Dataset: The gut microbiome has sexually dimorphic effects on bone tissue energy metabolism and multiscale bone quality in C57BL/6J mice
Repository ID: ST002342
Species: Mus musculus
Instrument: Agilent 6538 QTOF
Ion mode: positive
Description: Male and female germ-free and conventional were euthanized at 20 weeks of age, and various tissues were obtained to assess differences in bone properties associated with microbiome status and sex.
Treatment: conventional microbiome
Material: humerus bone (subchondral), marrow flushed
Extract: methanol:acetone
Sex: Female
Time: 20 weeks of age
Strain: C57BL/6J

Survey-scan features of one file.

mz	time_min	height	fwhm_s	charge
301.134	10.88	1.4e3	37	-
116.951	10.88	9.8e2	11	-
272.873	10.88	9.4e2	12	-
111.965	10.88	9.0e2	7	-
130.155	10.92	1.5e3	23	-
158.972	10.92	1.2e3	15	-
124.191	10.92	8.1e2	19	-
113.939	10.94	1.6e3	31	-
143.991	10.97	3.0e3	15	-
193.928	10.97	2.2e3	16	-
161.977	10.97	2.2e3	82	-
166.128	10.97	2.0e3	18	-
102.940	10.97	1.9e3	26	-
285.271	10.97	1.5e3	15	-
124.163	10.97	1.3e3	25	-
220.932	10.97	1.2e3	8	-
297.164	10.99	1.3e3	20	-
115.960	11.01	2.5e3	12	-
148.110	11.01	2.4e3	49	-
178.884	11.01	1.2e3	10	-
120.964	11.06	3.6e3	34	-
128.948	11.06	1.7e3	26	-
215.119	11.08	1.8e3	53	-
126.089	11.08	1.6e3	19	-
1259.931	11.10	1.8e3	358	-
295.188	11.10	1.7e3	71	-
164.925	11.12	3.0e3	91	-
301.134	11.12	1.4e3	12	-
267.113	11.12	1.3e3	18	-
126.961	11.15	3.4e3	15	-
140.915	11.15	1.8e3	59	-
158.959	11.15	1.6e3	89	-
197.910	11.15	1.5e3	49	-
197.891	11.15	1.4e3	12	-
437.190	11.15	1.3e3	16	-
144.923	11.15	1.3e3	16	-
243.888	11.15	1.1e3	11	-
124.175	11.15	8.5e2	12	-
137.102	11.19	4.4e3	8	-
245.095	11.19	1.6e3	94	-
214.838	11.22	1.2e3	15	-
132.099	11.24	1.0e3	5	-
143.995	11.26	3.6e3	50	-
132.899	11.26	1.5e3	26	-
162.123	11.28	1.7e3	148	-
200.852	11.28	1.2e3	30	-
124.986	11.28	1.2e3	15	-
221.874	11.28	1.1e3	8	-
231.905	11.31	3.4e3	82	-
111.940	11.31	2.4e3	31	-
111.965	11.35	1.4e3	15	-
193.991	11.35	9.0e2	7	-
121.086	11.37	1.8e3	12	-
141.957	11.40	2.8e3	31	-
220.880	11.40	2.5e3	142	-
158.972	11.40	1.4e3	34	-
240.839	11.42	1.3e3	20	-
116.928	11.42	1.3e3	27	-
241.882	11.42	1.3e3	16	-
301.134	11.42	1.2e3	11	-
141.933	11.44	1.2e3	12	-
179.904	11.44	9.5e2	5	-
265.881	11.44	9.3e2	12	-
137.106	11.47	3.7e3	61	-
157.886	11.47	1.6e3	27	-
113.935	11.47	1.6e3	19	-
139.100	11.47	1.5e3	14	-
111.943	11.49	2.7e3	22	-
124.175	11.49	8.8e2	26	-
124.315	11.49	6.9e2	8	-
213.886	11.51	1.9e3	15	-
220.932	11.51	1.2e3	42	-
267.113	11.51	1.2e3	15	-
105.940	11.53	1.6e3	31	-
217.097	11.56	4.4e3	15	-
115.956	11.56	3.4e3	16	-
120.968	11.58	3.4e3	16	-
241.877	11.58	2.1e3	25	-
152.901	11.58	2.1e3	64	-
289.119	11.60	1.3e3	7	-
256.902	11.62	1.5e3	20	-
184.883	11.65	4.5e3	153	-
285.276	11.65	2.2e3	35	-
262.918	11.67	1.6e3	68	-
179.909	11.67	8.7e2	11	-
259.108	11.67	8.4e2	14	-
126.961	11.69	2.7e3	46	-
140.919	11.69	1.8e3	14	-
178.884	11.72	1.1e3	15	-
220.927	11.72	1.1e3	18	-
125.960	11.74	1.6e3	16	-
318.871	11.74	1.2e3	7	-
111.940	11.76	2.8e3	15	-
215.083	11.76	1.1e3	14	-
243.888	11.76	1.1e3	12	-
214.838	11.78	1.3e3	11	-
112.987	11.78	1.0e3	26	-
285.271	11.81	1.9e3	20	-
175.118	11.81	1.9e3	12	-
102.940	11.81	1.7e3	25	-
324.886	11.81	1.5e3	57	-
126.089	11.81	1.5e3	29	-
157.886	11.83	1.4e3	27	-
217.097	11.85	3.9e3	29	-
166.133	11.85	1.5e3	15	-
141.933	11.85	1.3e3	19	-
197.886	11.85	1.2e3	12	-
102.123	11.87	1.7e3	26	-
140.915	11.87	1.7e3	30	-
297.164	11.87	1.1e3	12	-
1521.950	11.87	9.4e2	10	-
120.964	11.90	3.6e3	19	-
221.874	11.90	1.2e3	40	-
213.886	11.92	1.5e3	15	-
226.158	11.92	1.3e3	12	-
222.895	11.92	1.2e3	12	-
193.991	11.94	1.4e3	10	-
172.089	11.94	1.1e3	15	-
177.955	11.94	8.9e2	15	-
111.943	11.96	2.2e3	5	-
193.923	11.96	1.3e3	19	-
256.902	11.99	1.7e3	19	-
113.939	11.99	1.4e3	26	-
121.086	11.99	1.4e3	14	-
158.972	11.99	1.2e3	30	-
144.923	11.99	1.1e3	12	-
128.948	12.03	1.3e3	8	-
132.899	12.03	1.1e3	22	-
130.998	12.06	1.8e3	154	-
114.088	12.06	1.4e3	23	-
123.050	12.06	1.1e3	19	-
120.968	12.08	2.9e3	7	-
111.940	12.08	2.7e3	56	-
139.104	12.08	1.6e3	26	-
116.928	12.08	1.5e3	40	-
134.887	12.08	1.5e3	10	-
272.873	12.08	7.8e2	10	-
215.119	12.10	1.6e3	20	-
240.839	12.10	1.3e3	20	-
123.054	12.10	1.3e3	15	-
353.263	12.12	2.3e3	59	-
100.928	12.12	1.7e3	40	-
241.877	12.12	1.4e3	11	-
220.932	12.15	1.5e3	19	-
200.852	12.15	1.4e3	40	-
113.935	12.17	1.9e3	23	-
288.918	12.17	1.7e3	89	-
546.100	12.17	1.6e3	5	-
197.910	12.17	1.6e3	20	-
204.889	12.17	1.5e3	10	-
141.953	12.19	3.1e3	61	-
245.095	12.19	1.8e3	23	-
109.987	12.19	1.1e3	74	-
134.891	12.21	2.8e3	8	-
166.128	12.21	2.2e3	37	-
175.118	12.21	1.1e3	18	-
126.062	12.21	7.9e2	11	-
204.884	12.26	1.9e3	74	-
285.276	12.26	1.8e3	29	-
201.883	12.28	1.5e3	12	-
305.148	12.33	2.5e3	18	-
120.078	12.33	9.7e2	16	-
193.923	12.35	1.8e3	16	-
213.139	12.35	9.1e2	15	-
140.919	12.37	1.9e3	15	-
110.974	12.37	1.1e3	7	-
262.918	12.40	1.6e3	16	-
140.956	12.40	1.1e3	18	-
239.234	12.42	9.7e2	23	-
289.119	12.44	1.2e3	15	-
124.160	12.44	9.4e2	7	-
1243.958	12.49	1.4e3	41	-
130.155	12.51	1.9e3	12	-
148.906	12.51	1.7e3	80	-
241.877	12.51	1.4e3	15	-
125.960	12.51	8.8e2	7	-
139.104	12.53	1.5e3	38	-
126.997	12.58	1.6e3	67	-
193.928	12.58	1.4e3	15	-
193.991	12.58	1.1e3	18	-
213.886	12.60	1.5e3	42	-
123.962	12.62	2.9e3	127	-
143.991	12.62	2.5e3	10	-
102.127	12.62	1.8e3	119	-
175.118	12.62	9.1e2	12	-
126.961	12.65	2.2e3	38	-
297.164	12.65	1.3e3	45	-
1243.954	12.69	1.1e3	50	-
148.110	12.71	1.7e3	68	-
121.086	12.71	1.4e3	26	-
158.976	12.71	1.2e3	20	-
124.160	12.71	8.0e2	19	-
143.995	12.74	2.6e3	57	-
158.959	12.74	1.3e3	45	-
285.271	12.76	1.7e3	7	-
259.108	12.78	9.0e2	26	-
220.880	12.80	2.1e3	23	-
241.877	12.80	1.4e3	19	-
116.928	12.80	1.1e3	16	-
132.099	12.80	1.1e3	15	-
244.915	12.83	1.3e3	20	-
144.923	12.83	1.1e3	8	-
1521.951	12.83	9.1e2	20	-
141.953	12.85	2.3e3	19	-
128.960	12.85	1.3e3	31	-
221.874	12.85	1.3e3	12	-
146.077	12.85	1.2e3	15	-
226.906	12.87	1.1e3	15	-
425.210	12.90	1.0e3	16	-
100.939	12.90	9.6e2	12	-
113.935	12.92	1.4e3	7	-
324.886	12.94	1.0e3	7	-
102.940	12.96	1.2e3	5	-
226.901	12.96	1.0e3	12	-
132.899	12.99	1.4e3	30	-
158.972	13.01	1.6e3	25	-
157.886	13.01	1.2e3	18	-
136.996	13.01	9.8e2	11	-
1559.907	13.03	1.4e3	232	-
124.012	13.03	1.4e3	14	-
243.888	13.03	1.1e3	15	-
134.940	13.05	1.1e3	30	-
144.990	13.05	9.5e2	12	-
134.093	13.08	2.2e3	114	-
285.271	13.08	1.8e3	11	-
217.103	13.10	4.4e3	86	-
607.734	13.10	1.2e3	8	-
122.946	13.12	1.2e3	10	-
262.918	13.12	1.1e3	12	-
243.936	13.12	1.1e3	40	-
114.955	13.15	2.6e3	20	-
111.943	13.17	1.9e3	12	-
305.148	13.17	1.8e3	15	-
162.123	13.17	1.4e3	59	-
147.028	13.19	1.1e3	10	-
301.134	13.21	1.7e3	151	-
141.957	13.21	1.7e3	10	-
115.975	13.24	2.0e3	44	-
132.063	13.24	2.0e3	22	-
100.932	13.24	1.8e3	33	-
256.902	13.26	1.5e3	65	-
300.862	13.26	1.0e3	15	-
193.923	13.28	1.9e3	44	-
124.148	13.28	1.7e3	5	-
114.088	13.28	1.7e3	16	-
615.742	13.28	1.4e3	8	-
137.958	13.30	2.2e3	11	-
132.099	13.30	1.2e3	10	-
102.940	13.33	1.4e3	19	-
297.164	13.35	1.6e3	15	-
105.068	13.35	1.3e3	16	-
109.099	13.35	1.1e3	15	-
140.919	13.35	1.0e3	18	-
244.910	13.37	1.6e3	12	-
123.054	13.37	1.5e3	25	-
126.089	13.37	1.3e3	42	-
107.006	13.37	1.3e3	16	-
160.176	13.37	1.0e3	11	-
213.886	13.40	1.4e3	10	-
324.886	13.40	1.4e3	27	-
149.021	13.40	1.1e3	16	-
201.883	13.42	1.4e3	14	-
158.959	13.44	1.4e3	34	-
221.874	13.46	1.1e3	26	-
215.119	13.49	2.1e3	19	-
215.083	13.49	1.0e3	15	-
128.960	13.49	9.7e2	8	-
106.047	13.51	8.4e2	22	-
158.972	13.53	1.9e3	19	-
267.113	13.55	1.4e3	22	-
239.234	13.55	1.0e3	18	-
137.102	13.58	3.2e3	15	-
197.910	13.58	1.2e3	14	-
126.961	13.62	2.0e3	15	-
305.154	13.62	1.7e3	49	-
136.996	13.64	1.8e3	22	-
105.940	13.69	1.6e3	31	-
132.063	13.69	1.4e3	15	-
102.940	13.71	1.6e3	16	-
226.901	13.71	1.2e3	31	-
243.888	13.71	9.5e2	11	-
1259.933	13.74	1.8e3	71	-
120.078	13.74	1.2e3	20	-
241.877	13.74	1.1e3	20	-
102.951	13.76	1.6e3	7	-
120.968	13.78	2.0e3	8	-
166.128	13.78	1.8e3	31	-
126.997	13.78	1.7e3	8	-
193.928	13.78	1.4e3	10	-
117.931	13.78	8.3e2	14	-
221.874	13.80	1.1e3	7	-
237.869	13.80	1.1e3	18	-
109.987	13.80	8.0e2	11	-
107.006	13.83	1.3e3	20	-
134.940	13.83	1.2e3	27	-
276.886	13.83	7.8e2	10	-
139.104	13.85	1.4e3	5	-
240.953	13.85	1.4e3	20	-
139.002	13.85	1.2e3	26	-
137.106	13.87	2.7e3	16	-
143.995	13.89	2.7e3	59	-
285.276	13.89	2.1e3	56	-
220.875	13.89	1.1e3	8	-
289.119	13.92	9.8e2	27	-
174.143	13.94	2.1e3	16	-
297.164	13.94	1.5e3	27	-
1243.958	13.94	1.2e3	35	-
123.007	13.94	9.0e2	14	-
105.940	13.96	2.0e3	63	-
365.133	13.99	7.6e2	8	-
114.955	14.01	2.0e3	29	-
158.972	14.03	1.4e3	18	-
198.909	14.03	1.3e3	14	-
141.953	14.05	2.1e3	53	-
288.918	14.05	1.2e3	15	-
243.936	14.05	1.2e3	38	-
295.188	14.05	1.2e3	22	-
296.888	14.05	9.8e2	8	-
134.891	14.08	2.1e3	25	-
437.183	14.08	8.8e2	12	-
215.119	14.10	1.7e3	54	-
267.113	14.10	1.1e3	22	-
110.067	14.10	9.9e2	22	-
120.968	14.12	2.6e3	23	-
102.951	14.12	1.8e3	37	-
231.900	14.12	1.8e3	22	-
193.972	14.12	1.5e3	45	-
121.086	14.12	1.2e3	14	-
220.932	14.14	1.8e3	10	-
114.088	14.14	1.3e3	12	-
226.901	14.17	1.9e3	35	-
193.991	14.17	1.4e3	18	-
197.910	14.17	1.2e3	12	-
140.915	14.17	1.1e3	15	-
141.957	14.19	1.6e3	11	-
124.152	14.21	1.7e3	86	-
137.000	14.21	1.6e3	11	-
110.974	14.21	1.5e3	12	-
158.976	14.21	1.5e3	12	-
162.123	14.21	1.3e3	23	-
123.007	14.21	8.1e2	8	-
100.074	14.24	1.4e3	12	-
126.961	14.26	1.6e3	12	-
297.164	14.26	1.3e3	23	-
222.895	14.26	7.9e2	12	-
240.953	14.28	1.4e3	8	-
116.928	14.30	1.9e3	29	-
262.918	14.30	1.2e3	33	-
214.910	14.33	3.2e3	16	-
193.928	14.33	1.5e3	18	-
152.901	14.33	1.3e3	35	-
110.056	14.33	1.3e3	11	-
109.987	14.33	1.1e3	14	-
113.935	14.33	9.7e2	11	-
102.940	14.35	1.5e3	10	-
193.923	14.39	1.3e3	14	-
236.851	14.42	1.0e3	35	-
120.078	14.44	9.3e2	12	-
124.036	14.44	8.9e2	14	-
137.106	14.46	3.3e3	40	-
305.154	14.46	1.6e3	16	-
110.945	14.46	1.4e3	14	-
141.953	14.48	2.2e3	48	-
285.271	14.48	2.2e3	38	-
126.965	14.48	1.8e3	8	-
220.880	14.48	1.8e3	41	-
114.951	14.48	1.7e3	5	-
158.959	14.48	1.4e3	71	-
152.901	14.48	1.4e3	67	-
239.234	14.48	1.3e3	20	-
243.936	14.48	1.2e3	27	-
126.997	14.48	1.2e3	15	-
174.143	14.51	3.1e3	56	-
134.891	14.51	1.6e3	18	-
296.882	14.53	1.1e3	18	-
288.918	14.55	1.6e3	15	-
1521.950	14.55	1.1e3	53	-
240.953	14.55	1.0e3	14	-
148.906	14.58	1.7e3	148	-
148.110	14.58	1.4e3	37	-
152.115	14.62	2.4e3	10	-
158.976	14.62	1.7e3	8	-
123.054	14.62	1.6e3	89	-
146.077	14.62	1.2e3	16	-
164.992	14.62	1.2e3	12	-
140.915	14.64	1.6e3	16	-
134.940	14.64	1.6e3	18	-
276.886	14.64	8.6e2	14	-
256.902	14.67	1.3e3	31	-
130.978	14.67	1.1e3	15	-
222.895	14.67	9.5e2	10	-
134.887	14.69	2.0e3	14	-
161.977	14.69	1.7e3	89	-
214.136	14.69	1.3e3	45	-
111.940	14.71	1.8e3	52	-
245.095	14.73	1.7e3	154	-
132.099	14.73	1.6e3	44	-
215.119	14.73	1.6e3	14	-
425.210	14.73	1.0e3	19	-
106.062	14.76	1.5e3	106	-
